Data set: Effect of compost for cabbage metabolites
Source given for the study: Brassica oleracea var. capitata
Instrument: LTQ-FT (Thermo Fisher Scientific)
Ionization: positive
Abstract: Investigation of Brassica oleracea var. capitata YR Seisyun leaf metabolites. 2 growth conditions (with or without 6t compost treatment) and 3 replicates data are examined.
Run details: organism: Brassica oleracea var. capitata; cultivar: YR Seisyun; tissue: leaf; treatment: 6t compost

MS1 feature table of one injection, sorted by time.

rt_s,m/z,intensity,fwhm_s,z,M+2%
1771,381.035,3.4e4,21,-,-
1771,189.018,1.3e4,48,-,-
1771,304.645,7.9e3,16,-,-
1777,142.097,1.0e4,21,-,-
1779,382.029,2.5e4,77,-,-
1779,188.016,2.1e4,105,-,-
1779,117.589,1.3e4,43,-,-
1782,249.206,1.8e4,13,-,-
1782,540.938,1.4e4,20,-,-
1782,1104.704,1.3e4,73,-,-
1782,540.957,6.9e3,15,-,-
1784,304.634,1.8e4,290,-,-
1784,811.878,7.2e3,15,-,-
1784,1123.749,6.8e3,24,-,-
1786,811.919,3.6e4,426,-,-
1786,811.440,1.2e4,47,-,-
1786,559.340,8.2e3,28,-,-
1786,540.928,7.0e3,114,-,-
1788,241.074,1.4e4,28,-,-
1788,315.093,6.7e3,13,-,-
1790,308.000,1.7e4,24,-,-
1790,540.604,1.3e4,17,-,-
1790,304.646,9.0e3,51,-,-
1790,377.048,8.5e3,24,-,-
1792,223.486,1.0e4,33,-,-
1792,381.026,6.9e3,19,-,-
1795,189.015,1.5e4,150,-,-
1795,610.296,1.5e4,32,-,-
1795,309.997,1.4e4,28,-,-
1795,1146.752,7.9e3,11,-,-
1795,843.453,7.9e3,11,-,-
1797,188.019,1.9e4,17,-,-
1797,224.185,1.6e4,35,-,-
1797,545.944,9.0e3,15,-,-
1799,381.035,3.4e4,25,-,-
1799,249.206,2.0e4,47,-,-
1799,142.097,1.2e4,24,-,-
1801,551.852,2.6e4,48,-,-
1801,378.017,9.1e3,62,-,-
1801,726.377,7.0e3,22,-,-
1803,189.017,1.1e4,42,-,-
1808,224.185,1.6e4,15,-,-
1808,834.407,9.4e3,41,-,-
1810,629.259,1.9e4,13,-,-
1812,117.590,1.1e4,34,-,-
1815,1119.765,7.5e3,15,-,-
1817,266.232,4.5e4,44,-,-
1817,142.097,9.0e3,17,-,-
1819,382.029,2.3e4,13,-,-
1819,189.020,7.3e3,13,-,-
1822,1146.752,1.3e4,29,-,-
1822,1141.655,1.2e4,31,-,-
1822,405.459,8.0e3,46,-,-
1824,811.902,1.8e4,35,-,-
1824,308.000,1.7e4,38,-,-
1828,188.019,1.9e4,54,-,-
1828,1495.810,1.4e4,93,-,-
1828,812.418,1.0e4,41,-,-
1828,142.097,8.2e3,24,-,-
1830,379.043,1.1e4,9,-,-
1830,1101.735,9.9e3,13,-,-
1830,189.019,8.8e3,15,-,-
1832,495.114,1.8e4,65,-,-
1832,611.215,8.2e3,27,-,-
1835,610.260,2.7e4,1308,-,-
1837,381.035,3.3e4,19,-,-
1837,189.018,1.2e4,58,-,-
1837,811.440,1.0e4,63,-,-
1837,304.646,9.4e3,31,-,-
1837,811.877,7.9e3,17,-,-
1837,1120.650,7.8e3,31,-,-
1839,610.305,9.7e3,20,-,-
1839,810.452,8.0e3,40,-,-
1841,1123.718,1.1e4,48,-,-
1841,143.118,7.0e3,18,-,-
1843,611.276,7.4e3,36,-,-
1845,117.589,1.2e4,45,-,-
1848,224.185,1.7e4,18,-,-
1848,405.201,8.5e3,78,-,-
1851,188.021,8.8e3,22,-,-
1851,223.486,7.4e3,23,-,-
1853,1102.739,6.9e3,15,-,-
1855,381.035,3.3e4,43,-,-
1855,380.022,2.3e4,491,-,-
1855,188.019,2.0e4,79,-,-
1855,249.206,1.5e4,37,-,-
1855,811.877,8.0e3,11,-,-
1855,818.397,8.0e3,21,-,-
1855,559.864,6.8e3,31,-,-
1857,224.185,1.6e4,23,-,-
1857,608.267,1.5e4,29,-,-
1857,1126.690,1.0e4,52,-,-
1857,469.339,8.0e3,47,-,-
1859,1124.726,6.8e3,22,-,-
1861,309.997,1.7e4,24,-,-
1861,612.288,1.1e4,53,-,-
1861,117.590,9.4e3,74,-,-
1861,1101.736,9.2e3,24,-,-
1864,189.015,1.8e4,33,-,-
1866,811.903,1.5e4,17,-,-
1866,117.589,1.2e4,25,-,-
1866,1120.657,8.9e3,20,-,-
1866,142.097,8.0e3,24,-,-
1868,188.016,2.4e4,119,-,-
1868,308.000,1.8e4,43,-,-
1870,1146.753,1.1e4,49,-,-
1870,377.047,7.1e3,39,-,-
1872,188.020,1.6e4,12,-,-
1872,657.264,8.6e3,47,-,-
1874,309.997,1.2e4,18,-,-
1874,142.097,8.1e3,14,-,-
1876,380.036,1.5e4,20,-,-
1880,726.344,1.4e4,16,-,-
1880,224.185,1.3e4,10,-,-
1880,1102.621,1.1e4,30,-,-
1882,382.029,2.5e4,51,-,-
1882,189.018,1.2e4,22,-,-
1882,195.088,7.3e3,30,-,-
1884,812.419,1.1e4,33,-,-
1884,540.621,8.7e3,12,-,-
1886,308.000,2.2e4,10,-,-
1886,551.852,1.6e4,22,-,-
1888,541.273,6.8e3,16,-,-
1890,249.206,2.3e4,36,-,-
1890,818.913,1.9e4,14,-,-
1892,266.232,4.6e4,126,-,-
1892,726.377,6.7e3,12,-,-
1894,610.273,1.9e4,53,-,-
1894,833.517,1.3e4,35,-,-
1894,1104.703,1.2e4,30,-,-
1894,315.093,9.0e3,41,-,-
1896,189.018,1.3e4,16,-,-
1896,117.590,1.1e4,51,-,-
1896,810.955,9.9e3,162,-,-
1898,381.035,3.5e4,16,-,-
1900,266.233,3.9e4,18,-,-
1900,188.020,1.6e4,35,-,-
1900,309.997,1.5e4,55,-,-
1900,189.015,1.5e4,43,-,-
1900,1034.509,1.3e4,14,-,-
1900,1141.658,1.3e4,64,-,-
1900,559.865,6.6e3,14,-,-
1902,541.280,2.9e4,18,-,-
1902,545.943,1.1e4,12,-,-
1902,540.927,9.6e3,61,-,-
1902,405.460,9.6e3,32,-,-
1904,608.267,1.1e4,25,-,-
1904,304.646,8.3e3,37,-,-
1906,381.035,3.2e4,14,-,-
1908,470.356,3.6e4,354,-,-
1908,382.029,2.5e4,19,-,-
1908,469.348,1.1e4,40,-,-
1908,405.209,9.2e3,82,-,-
1908,1119.766,7.1e3,8,-,-
1908,189.019,6.8e3,43,-,-
1910,249.206,1.8e4,27,-,-
1910,241.074,1.3e4,31,-,-
1912,493.116,1.7e4,18,-,-
1912,117.590,1.1e4,8,-,-
1915,223.493,1.1e4,51,-,-
1917,812.420,9.6e3,12,-,-
1919,379.044,9.1e3,16,-,-
1921,561.842,7.2e3,31,-,-
1923,224.185,1.6e4,27,-,-
1923,540.604,1.4e4,72,-,-
1923,142.097,1.2e4,19,-,-
1925,381.035,2.8e4,17,-,-
1925,380.037,1.8e4,35,-,-
1925,1118.764,1.3e4,14,-,-
1927,810.453,9.9e3,117,-,-
1927,1101.736,9.5e3,45,-,-
1927,378.017,8.4e3,72,-,-
1929,117.590,1.2e4,21,-,-
1931,1101.619,1.5e4,66,-,-
1931,1104.704,1.1e4,13,-,-
1933,249.206,1.5e4,16,-,-
1936,610.274,2.1e4,43,-,-
1938,818.412,2.5e4,51,-,-
1938,612.207,2.2e4,27,-,-
1938,495.114,1.9e4,47,-,-
1940,726.345,1.2e4,37,-,-
1940,267.235,9.8e3,14,-,-
1940,608.267,9.0e3,22,-,-
1940,1119.765,8.6e3,17,-,-
1942,382.029,2.3e4,31,-,-
1944,559.363,1.0e4,65,-,-
1946,812.418,1.3e4,37,-,-
1946,315.092,1.2e4,28,-,-
1948,188.020,1.4e4,14,-,-
1948,304.645,8.2e3,55,-,-
1950,640.285,1.1e4,24,-,-
1950,223.493,8.7e3,16,-,-
1952,540.938,8.1e3,14,-,-
1954,811.402,3.0e4,22,-,-
1954,811.902,1.5e4,57,-,-
1954,189.019,1.3e4,14,-,-
1954,1102.621,1.2e4,96,-,-
1956,249.206,1.7e4,24,-,-
1956,142.097,1.1e4,47,-,-
1958,382.029,2.8e4,16,-,-
1958,198.185,1.0e4,12,-,-
1958,693.447,1.0e4,20,-,-
1960,541.280,2.8e4,45,-,-
1960,309.997,1.6e4,37,-,-
1962,381.035,3.2e4,24,-,-
1962,495.114,2.1e4,148,-,-
1962,235.173,1.1e4,57,-,-
1964,308.000,1.8e4,60,-,-
1968,1118.645,2.2e4,450,-,-
1968,469.348,1.5e4,14,-,-
1970,188.016,2.3e4,37,-,-
1970,189.017,1.3e4,39,-,-
1970,612.289,1.2e4,14,-,-
1970,267.236,8.5e3,25,-,-
1972,117.590,9.4e3,31,-,-
1974,315.092,1.3e4,14,-,-
1976,309.997,1.3e4,16,-,-
1976,223.495,1.2e4,35,-,-
1976,1119.767,9.2e3,29,-,-
1976,223.491,8.4e3,14,-,-
1978,266.232,4.5e4,61,-,-
1982,224.185,1.4e4,29,-,-
1982,315.092,1.1e4,14,-,-
1982,199.029,8.2e3,33,-,-
1984,249.206,1.8e4,21,-,-
1984,726.377,8.5e3,29,-,-
1986,551.853,2.0e4,65,-,-
1986,380.038,1.5e4,25,-,-
1986,611.264,1.1e4,28,-,-
1986,609.316,8.3e3,20,-,-
1989,304.641,2.1e4,930,-,-
1989,1126.686,1.3e4,47,-,-
1989,1118.764,1.3e4,22,-,-
1989,391.284,8.4e3,16,-,-
1989,811.877,8.0e3,56,-,-
1991,224.185,1.7e4,8,-,-
1991,241.074,1.2e4,71,-,-
1991,812.417,1.1e4,25,-,-
1991,189.019,7.4e3,32,-,-
1991,810.452,7.0e3,18,-,-
1993,610.211,1.6e4,41,-,-
1993,561.841,6.8e3,31,-,-
1995,1146.753,1.2e4,95,-,-
1995,1104.705,1.2e4,65,-,-
1997,249.206,1.9e4,32,-,-
1997,189.015,1.4e4,49,-,-
1997,198.185,9.4e3,37,-,-
1999,541.280,2.9e4,8,-,-
2001,224.185,1.6e4,18,-,-
2003,608.267,1.5e4,16,-,-
2003,315.093,1.5e4,55,-,-
2003,189.018,1.1e4,53,-,-
2005,381.035,3.5e4,44,-,-
2005,267.236,7.5e3,14,-,-
2007,405.208,8.4e3,77,-,-
2007,1119.768,7.7e3,12,-,-
2009,236.182,2.7e4,85,-,-
2009,541.281,2.5e4,34,3,-
2011,1123.718,1.1e4,24,-,-
2011,223.497,1.1e4,63,-,-
2011,376.021,7.3e3,57,-,-
2013,610.295,1.4e4,32,-,-
2013,189.018,1.2e4,73,-,-
2013,726.377,1.0e4,14,-,-
2013,850.544,1.0e4,22,-,-
2013,609.234,8.5e3,97,-,-
2015,382.029,2.5e4,47,-,-
2015,198.185,1.2e4,34,-,-
2015,834.407,1.2e4,26,-,-
2015,640.286,7.4e3,40,-,-
2017,316.282,4.2e4,12,-,-
2017,316.278,3.0e4,10,-,-
2017,304.645,7.8e3,38,-,-
2019,546.277,9.1e3,12,-,-
2019,540.928,8.1e3,75,-,-
2019,352.259,7.3e3,14,-,-
2021,1495.806,1.7e4,185,-,-
2025,493.117,1.7e4,45,-,-
2025,224.185,1.2e4,14,-,-
2025,707.463,1.2e4,22,-,-
2025,728.365,1.0e4,28,-,-
2029,612.289,9.2e3,36,-,-
2029,378.017,7.7e3,26,-,-
2031,223.499,7.2e3,14,-,-
2033,266.232,4.4e4,34,-,-
2033,382.029,2.5e4,28,-,-
2033,469.347,1.3e4,43,-,-
2035,1034.510,1.3e4,10,-,-
2037,551.852,2.5e4,8,-,-
2037,224.185,1.2e4,18,-,-
2037,223.495,1.1e4,36,-,-
2037,727.330,9.1e3,120,-,-
2037,304.646,7.5e3,43,-,-
2037,405.459,6.8e3,26,-,-
2039,1121.730,1.4e4,12,-,-
2039,810.453,1.1e4,188,-,-
2039,551.331,7.5e3,18,-,-
2041,726.345,1.3e4,32,-,-
2041,199.029,7.6e3,24,-,-
2043,541.281,2.8e4,24,-,-
2043,1119.767,8.9e3,45,-,-
2045,379.029,1.3e4,68,-,-
2047,610.296,1.3e4,24,-,-
2047,377.047,7.1e3,20,-,-
2049,315.093,2.0e4,12,-,-
2049,304.645,7.9e3,22,-,-
2051,1119.649,1.4e4,88,-,-
2051,843.454,1.3e4,52,-,-
2051,224.185,1.3e4,16,-,-
2051,117.590,9.4e3,30,-,-
2053,381.035,3.4e4,40,-,-
2053,811.400,2.7e4,24,-,-
2053,308.000,1.9e4,34,-,-
2053,189.018,1.4e4,39,-,-
2053,1104.704,1.2e4,28,-,-
2055,309.997,1.6e4,38,-,-
2055,812.419,1.5e4,41,-,-
2057,189.015,1.4e4,38,-,-
2057,198.185,1.0e4,14,-,-
2057,1102.738,8.6e3,16,-,-
2057,142.096,7.3e3,30,-,-
2057,223.495,7.3e3,14,-,-
2061,850.543,1.2e4,30,-,-
2061,728.367,1.1e4,14,-,-
2061,304.646,1.0e4,22,-,-
2061,469.339,9.7e3,75,-,-
2063,389.111,7.0e3,12,-,-
2065,266.232,4.2e4,46,-,-
2065,811.438,7.7e3,24,-,-
2067,117.590,1.3e4,54,-,-
2067,610.305,9.7e3,46,-,-
2067,540.622,6.8e3,30,-,-
2069,541.281,3.0e4,34,-,-
2069,540.604,1.9e4,16,-,-
2069,309.997,1.6e4,16,-,-
2069,1139.572,9.7e3,34,-,-
2071,1495.797,1.5e4,24,-,-
2071,612.289,8.4e3,30,-,-
2073,1121.730,1.6e4,68,-,-
2073,469.362,7.4e3,28,-,-
2075,239.212,9.4e3,22,-,-
2077,811.902,1.3e4,20,-,-
2079,189.018,1.2e4,48,-,-
2079,376.020,7.5e3,22,-,-
2081,379.044,7.9e3,34,-,-
2083,810.955,9.0e3,41,-,-
2083,228.195,8.7e3,15,-,-
2085,381.035,3.2e4,21,-,-
2085,1101.766,7.7e3,29,-,-
2087,1123.717,1.4e4,113,-,-
2087,1101.735,1.0e4,18,1,-
2089,726.326,2.4e4,8,-,-
2089,117.589,1.6e4,68,-,-
2089,223.498,1.4e4,15,-,-
2089,224.185,1.2e4,36,-,-
2089,540.927,9.7e3,19,-,-
2089,559.340,7.2e3,33,-,-
2091,1119.767,1.1e4,17,-,-
2091,811.877,7.6e3,33,-,-
2095,228.196,3.2e4,19,-,-
2095,1146.754,9.9e3,16,-,-
2095,304.646,6.9e3,31,-,-
2097,608.267,9.4e3,26,-,-
2097,1123.751,9.3e3,20,-,-
2099,405.209,1.0e4,48,-,-
2099,811.440,7.2e3,22,-,-
2101,308.000,2.0e4,31,-,-
2101,249.206,1.4e4,21,-,-
2101,117.590,9.1e3,45,-,-
2101,198.185,8.3e3,12,-,-
2103,695.464,1.2e4,54,-,-
2103,1124.723,9.7e3,41,-,-
2105,382.029,2.8e4,33,-,-
2105,315.093,1.6e4,50,-,-
2107,381.035,3.3e4,20,-,-
2107,607.264,2.9e4,79,-,-
2107,308.000,2.0e4,8,-,-
2107,309.997,1.7e4,24,-,-
2107,228.196,1.2e4,12,-,-
2109,188.016,1.9e4,49,-,-
2111,380.037,1.4e4,33,-,-
2111,1104.705,1.2e4,44,-,-
2111,304.645,8.1e3,32,-,-
2113,188.021,9.3e3,28,-,-
2115,224.185,1.3e4,20,-,-
2115,726.345,1.2e4,63,-,-
2115,611.213,8.3e3,16,-,-
2117,541.280,3.4e4,8,-,-
2117,1120.653,8.3e3,25,-,-
2119,727.363,4.4e4,356,-,-
2119,540.939,9.2e3,22,-,-
2121,198.185,1.3e4,39,-,-
2121,304.646,1.1e4,31,-,-
2121,540.927,9.2e3,69,-,-
2123,843.454,1.1e4,34,-,-
2125,541.281,3.2e4,10,-,-
2125,377.047,1.1e4,56,-,-
2125,579.269,1.0e4,22,-,-
2127,1132.737,1.9e4,118,-,-
2127,142.097,8.9e3,71,-,-
